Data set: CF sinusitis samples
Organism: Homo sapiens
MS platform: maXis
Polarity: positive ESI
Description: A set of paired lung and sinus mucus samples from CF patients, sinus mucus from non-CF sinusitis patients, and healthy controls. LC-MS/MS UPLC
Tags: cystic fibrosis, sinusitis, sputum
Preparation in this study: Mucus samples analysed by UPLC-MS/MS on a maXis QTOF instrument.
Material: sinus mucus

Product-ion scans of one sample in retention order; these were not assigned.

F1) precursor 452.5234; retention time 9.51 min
small [0-10%]	123.007, 137.059, 214.249, 226.252, 226.957, 228.272, 283.064, 293.133, 316.202, 323.145, 330.216, 413.261, 414.269, 425.126
large [10-100%]	450.252, 452.523

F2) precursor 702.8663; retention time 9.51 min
small [0-10%]	199.089, 314.898, 364.270, 564.540, 639.426, 697.542, 700.423
large [10-100%]	155.178, 158.966, 180.184, 184.080, 200.955, 226.952, 227.962, 228.952, 243.942, 280.265, 290.071, 294.942, 313.272, 339.289, 340.293, 352.893, 353.065, 362.930, 363.924, 413.840, 430.870, 430.909, 496.350, 514.587, 575.208, 634.463, 699.531, 700.673, 700.947

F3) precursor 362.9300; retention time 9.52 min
small [0-10%]	228.958
large [10-100%]	90.977, 149.034, 158.971, 161.028, 203.045, 204.116, 226.951, 227.965, 230.055, 240.056, 284.294, 300.892, 361.177, 361.203

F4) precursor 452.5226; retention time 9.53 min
small [0-10%]	95.085, 186.215, 209.168, 223.162, 228.263, 242.279, 261.158, 281.179, 315.191, 332.876, 362.858, 373.162, 385.174, 413.281, 437.497, 450.032
large [10-100%]	122.036, 452.522

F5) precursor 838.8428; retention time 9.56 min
large [10-100%]	158.964, 184.072, 211.115, 226.953, 231.101, 281.940, 294.940, 329.244, 362.925, 389.308, 430.917, 434.256, 452.518, 463.224, 467.220, 498.902, 538.820, 567.900, 568.825, 609.882, 641.801, 652.628, 676.287, 684.786, 712.821, 749.781, 774.545, 775.535, 775.580, 776.581, 777.604, 782.579, 835.589, 835.605, 835.794, 836.646

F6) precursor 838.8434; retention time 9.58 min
large [10-100%]	125.002, 132.989, 135.002, 158.967, 173.132, 184.074, 200.961, 226.952, 227.961, 258.921, 270.984, 294.941, 296.942, 350.172, 359.315, 362.929, 420.057, 430.920, 446.888, 479.875, 498.903, 502.858, 503.166, 566.921, 608.767, 622.221, 638.842, 653.637, 654.572, 657.763, 699.534, 723.787, 752.787, 777.592, 835.625, 835.669

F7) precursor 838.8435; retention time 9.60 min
large [10-100%]	158.964, 184.073, 208.000, 226.951, 287.241, 294.942, 361.972, 362.928, 363.928, 378.917, 430.914, 442.301, 490.832, 498.902, 502.947, 509.327, 525.370, 567.924, 604.899, 610.806, 625.263, 641.153, 651.551, 655.537, 673.423, 696.654, 706.777, 750.566, 770.666, 774.528, 776.594, 777.537, 790.510, 793.871, 835.535, 835.615

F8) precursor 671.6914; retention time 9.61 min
small [0-10%]	308.189, 337.277, 368.071, 373.285, 401.935, 496.128, 498.916, 612.608, 669.416, 669.464
large [10-100%]	125.008, 135.002, 137.054, 158.961, 184.075, 200.949, 226.954, 232.128, 233.899, 258.121, 270.968, 312.125, 396.911, 435.264, 439.860, 444.892, 468.839, 491.912, 497.867, 519.311, 528.833, 558.789, 563.375, 570.359, 578.808, 605.280

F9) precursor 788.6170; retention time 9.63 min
small [0-10%]	158.965, 164.017, 200.950, 242.924, 243.942, 249.164, 294.945, 311.938, 353.285, 363.943, 420.865, 446.919, 447.910, 452.205, 466.881, 467.879, 469.292, 536.849, 610.870, 613.312, 616.407, 626.891, 630.797, 635.241, 638.274, 697.549, 738.013, 786.507
large [10-100%]	184.075, 226.952, 379.925, 603.539, 605.550, 731.484, 786.584, 788.610

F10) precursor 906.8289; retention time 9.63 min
large [10-100%]	184.070, 226.951, 227.959, 265.982, 281.058, 286.988, 336.937, 355.244, 362.929, 368.880, 379.913, 401.951, 430.922, 476.802, 498.908, 499.347, 524.818, 566.881, 601.799, 634.890, 682.772, 698.528, 703.864, 707.411, 717.824, 738.739, 754.814, 755.208, 767.079, 770.616, 772.534, 773.525, 836.706, 846.622, 874.676, 904.688

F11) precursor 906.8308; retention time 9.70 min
large [10-100%]	134.998, 184.073, 226.953, 283.024, 311.155, 354.903, 362.927, 364.939, 430.915, 431.920, 465.248, 498.908, 522.832, 560.789, 565.209, 567.895, 604.546, 635.855, 653.773, 664.303, 677.779, 678.463, 699.515, 735.739, 751.783, 768.474, 768.711, 785.527, 786.682, 823.614, 835.669, 839.342, 840.593, 843.631, 878.535, 903.527

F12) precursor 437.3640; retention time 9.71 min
large [10-100%]	173.077, 184.884, 226.948, 238.874, 240.931, 270.316, 276.983, 279.226, 301.196, 301.221, 303.667, 304.858, 313.198, 322.862, 345.266, 347.299, 358.157, 371.174, 390.860, 435.216

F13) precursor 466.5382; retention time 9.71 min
small [0-10%]	128.949, 163.080, 214.256, 240.924, 243.290, 265.956, 270.319, 283.128, 307.162, 329.244, 330.256, 353.880, 362.866, 364.855, 391.943, 398.205, 399.321, 461.722
large [10-100%]	129.986, 242.283, 466.538

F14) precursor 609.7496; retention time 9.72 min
large [10-100%]	123.118, 129.988, 130.136, 192.075, 197.973, 200.952, 226.952, 234.176, 249.153, 251.125, 268.940, 270.978, 272.930, 276.933, 336.207, 336.927, 337.938, 338.968, 404.921, 406.922, 430.928, 467.259, 472.902, 473.916, 488.858, 492.888, 495.277, 497.876, 504.265, 516.928, 520.336, 543.037, 543.455, 566.492, 583.919, 607.569

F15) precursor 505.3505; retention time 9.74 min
large [10-100%]	101.056, 135.002, 146.998, 158.964, 226.957, 237.149, 261.068, 301.213, 318.919, 321.187, 324.886, 325.223, 346.855, 347.882, 364.855, 371.158, 379.917, 385.305, 402.845, 435.277, 437.357, 437.518, 438.361, 439.347, 446.371, 502.389, 502.461, 503.309, 503.360, 503.401, 503.447, 503.518, 505.345

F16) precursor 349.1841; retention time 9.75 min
large [10-100%]	142.960, 240.066, 271.128, 301.209, 305.195, 316.128

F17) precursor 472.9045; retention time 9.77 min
small [0-10%]	161.043
large [10-100%]	122.011, 123.040, 135.005, 150.139, 158.969, 160.032, 162.948, 174.958, 195.099, 200.956, 240.927, 267.116, 268.960, 270.987, 292.905, 294.146, 307.225, 310.187, 340.226, 347.173, 360.855, 457.323, 470.552, 471.325, 471.377

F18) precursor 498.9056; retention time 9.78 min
small [0-10%]	90.978, 159.024, 161.023, 165.043, 180.914, 216.022, 227.957, 228.046, 235.133, 249.152, 252.904, 296.153, 298.910, 300.884, 300.894, 300.904, 322.868, 323.875, 357.205, 359.254, 363.218, 402.278, 412.279, 430.825, 433.253, 434.903, 469.369, 496.526, 497.082, 497.278, 497.370
large [10-100%]	158.966, 164.936, 200.953, 226.953, 497.321

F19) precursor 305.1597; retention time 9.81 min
large [10-100%]	91.054, 155.078, 212.238, 213.243

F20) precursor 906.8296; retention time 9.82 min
large [10-100%]	135.002, 184.076, 226.954, 233.108, 286.998, 311.921, 351.249, 362.925, 430.923, 445.324, 498.909, 499.076, 566.898, 612.756, 634.874, 669.571, 676.439, 677.434, 706.787, 708.762, 728.394, 743.788, 747.244, 754.787, 767.806, 769.075, 769.600, 772.541, 774.710, 781.783, 794.776, 798.673, 842.666, 898.593, 904.622, 905.041

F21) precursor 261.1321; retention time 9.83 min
large [10-100%]	98.099, 186.134, 247.123, 261.130

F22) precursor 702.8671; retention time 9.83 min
small [0-10%]	230.928, 381.303, 439.189, 467.538, 544.880, 699.420
large [10-100%]	129.986, 132.986, 158.961, 175.131, 184.076, 226.954, 227.953, 228.952, 249.164, 294.943, 339.289, 362.929, 364.258, 364.929, 412.925, 427.230, 430.917, 430.985, 431.924, 431.934, 469.331, 480.817, 496.864, 498.900, 521.772, 563.389, 564.803, 578.899, 625.766, 699.978

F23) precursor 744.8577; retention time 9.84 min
large [10-100%]	117.094, 146.984, 158.964, 184.074, 185.082, 200.954, 218.925, 226.951, 228.967, 244.969, 265.969, 268.957, 270.981, 289.160, 336.930, 337.284, 374.891, 381.299, 382.298, 401.943, 404.914, 443.939, 451.198, 531.840, 589.694, 600.492, 603.284, 616.797, 665.185, 675.430, 675.548, 675.599, 676.448, 676.500, 677.452, 701.190

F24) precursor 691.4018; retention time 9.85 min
small [0-10%]	128.953, 158.962, 169.157, 184.076, 185.076, 216.927, 217.003, 244.981, 268.275, 270.971, 283.020, 330.893, 333.196, 352.919, 373.389, 380.852, 418.977, 420.902, 422.897, 466.549, 469.309, 499.374, 507.366, 520.872, 577.789, 584.813, 613.855, 625.404, 627.774, 659.433, 660.875, 688.452, 689.526
large [10-100%]	200.958, 226.955, 691.403

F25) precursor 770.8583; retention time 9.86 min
large [10-100%]	111.085, 129.986, 135.002, 158.965, 164.011, 184.074, 195.002, 200.958, 208.947, 226.953, 237.109, 270.984, 272.142, 294.942, 317.074, 336.931, 362.929, 381.295, 401.348, 413.274, 430.915, 432.946, 433.158, 498.894, 502.893, 553.808, 559.532, 565.867, 583.505, 613.746, 617.791, 711.506, 729.479, 731.494, 768.582, 768.623

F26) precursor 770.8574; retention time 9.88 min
small [0-10%]	145.996, 185.082, 403.308, 431.914, 434.920, 437.179, 442.243, 465.246, 495.853, 522.782, 564.538, 593.804, 628.542, 703.466, 708.511, 709.497, 729.496, 735.485, 767.551
large [10-100%]	159.967, 164.009, 179.141, 184.075, 200.947, 226.954, 257.214, 294.943, 362.931, 430.925, 488.819, 525.839, 630.549, 638.769, 711.531, 731.520, 768.582

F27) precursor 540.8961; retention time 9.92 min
small [0-10%]	344.941
large [10-100%]	123.045, 129.990, 130.970, 135.002, 140.961, 143.012, 158.958, 178.096, 185.117, 197.195, 197.976, 198.985, 200.954, 201.938, 201.963, 202.957, 226.947, 242.933, 265.959, 266.989, 268.944, 301.203, 338.005, 343.125, 398.867, 404.164, 416.894, 430.837, 481.227, 494.538, 498.369, 499.294, 537.583, 538.539, 539.268

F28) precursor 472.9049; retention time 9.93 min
small [0-10%]	184.787, 471.256
large [10-100%]	129.986, 132.989, 135.003, 136.010, 158.960, 161.099, 172.115, 200.955, 226.954, 227.031, 249.189, 265.962, 270.984, 271.115, 286.870, 308.916, 330.180, 338.950, 361.207, 362.881, 390.872, 404.160, 415.246, 417.260, 443.206, 471.346

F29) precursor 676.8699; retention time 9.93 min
large [10-100%]	176.940, 184.075, 185.076, 197.111, 200.953, 202.960, 213.104, 226.946, 247.136, 252.088, 265.275, 265.968, 266.966, 270.979, 273.855, 302.222, 319.232, 322.712, 323.159, 333.956, 336.927, 337.939, 390.880, 393.230, 401.209, 408.823, 430.858, 430.911, 466.541, 473.102, 475.451, 511.940, 515.901, 562.629, 585.516, 633.702

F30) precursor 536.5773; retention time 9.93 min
small [0-10%]	277.148, 306.873, 367.841, 420.865, 534.694
large [10-100%]	128.955, 129.989, 140.956, 158.970, 197.983, 200.952, 206.900, 226.957, 230.925, 230.947, 265.273, 265.965, 281.282, 281.993, 285.023, 288.869, 313.237, 325.158, 352.056, 362.934, 363.234, 402.090, 412.820, 449.222, 467.100, 492.557, 533.369, 534.505, 536.581

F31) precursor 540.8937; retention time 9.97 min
small [0-10%]	141.984, 171.187, 197.889, 200.994, 201.116, 202.991, 240.915, 242.945, 265.972, 266.118, 288.126, 301.158, 303.979, 324.298, 352.399, 357.149, 390.860, 420.927, 434.252, 466.528, 471.351, 488.836, 499.272, 537.593, 538.289, 538.853, 539.300, 539.379
large [10-100%]	135.004, 158.960, 200.955, 201.955, 226.952, 329.161, 510.874, 538.573

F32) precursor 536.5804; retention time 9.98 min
small [0-10%]	213.947, 243.908, 256.257, 265.962, 331.183, 371.009, 375.210
large [10-100%]	129.991, 150.125, 158.965, 197.978, 226.953, 240.918, 242.914, 261.151, 267.269, 294.935, 307.152, 308.905, 322.869, 346.188, 351.179, 376.213, 406.905, 422.852, 448.855, 454.790, 463.340, 467.220, 490.329, 534.836, 536.580

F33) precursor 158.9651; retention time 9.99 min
large [10-100%]	117.059, 145.081, 146.084

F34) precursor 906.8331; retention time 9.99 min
large [10-100%]	107.963, 206.100, 211.095, 226.955, 263.130, 286.998, 294.938, 336.926, 360.247, 362.925, 430.918, 440.232, 498.908, 499.823, 499.939, 550.380, 565.825, 587.560, 616.827, 625.233, 634.729, 667.821, 678.779, 696.318, 698.894, 740.789, 760.275, 768.579, 796.627, 835.753, 839.590, 840.584, 841.573, 842.545, 868.366, 904.443

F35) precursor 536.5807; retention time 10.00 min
small [0-10%]	221.968, 262.149, 264.743, 349.212, 358.719, 366.894, 468.826, 492.544, 496.336, 518.413, 530.331, 531.941, 533.838, 534.606
large [10-100%]	129.991, 135.006, 158.961, 183.067, 200.948, 226.957, 230.931, 254.289, 265.966, 308.905, 380.965, 431.275, 502.309, 536.576

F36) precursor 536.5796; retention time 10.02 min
large [10-100%]	61.069, 128.951, 129.986, 135.005, 158.961, 178.085, 198.960, 200.958, 226.956, 240.270, 252.910, 262.868, 265.972, 271.328, 281.335, 284.304, 298.919, 308.909, 316.932, 330.256, 343.210, 352.979, 374.910, 385.906, 389.174, 401.293, 406.456, 407.223, 417.276, 446.337, 449.268, 456.825, 520.577, 521.595, 531.803, 536.581

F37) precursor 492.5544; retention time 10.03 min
small [0-10%]	133.122, 241.917, 242.149, 280.918, 298.215, 308.905, 433.257, 490.461
large [10-100%]	158.966, 165.086, 219.125, 222.906, 223.912, 226.945, 228.952, 240.918, 242.291, 271.053, 276.930, 287.130, 310.902, 312.881, 330.883, 345.155, 357.160, 380.868, 435.215, 444.825, 459.206, 487.579, 492.557

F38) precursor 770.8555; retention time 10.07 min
small [0-10%]	431.916, 524.827, 550.814
large [10-100%]	158.966, 160.965, 184.074, 187.036, 226.952, 235.133, 271.978, 294.944, 322.137, 349.201, 362.930, 363.933, 414.302, 426.198, 430.917, 505.875, 519.139, 520.468, 540.795, 542.865, 554.412, 566.881, 583.721, 605.579, 611.785, 629.550, 632.495, 674.539, 701.422, 710.464, 767.531, 767.577, 768.617

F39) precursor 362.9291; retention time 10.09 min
small [0-10%]	264.973
large [10-100%]	90.975, 158.965, 159.968, 176.141, 212.051, 226.950, 230.061, 232.058, 240.054, 241.057, 242.053, 261.142, 262.162, 264.138, 278.894, 289.133

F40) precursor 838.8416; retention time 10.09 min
large [10-100%]	146.980, 158.964, 184.077, 186.998, 207.952, 207.998, 210.113, 226.952, 294.950, 302.087, 339.122, 352.900, 362.933, 387.170, 430.920, 431.913, 432.927, 436.869, 441.866, 460.179, 498.902, 504.189, 528.902, 565.891, 566.888, 609.759, 633.121, 656.223, 664.780, 689.441, 706.480, 772.518, 773.541, 797.307, 835.585, 835.663
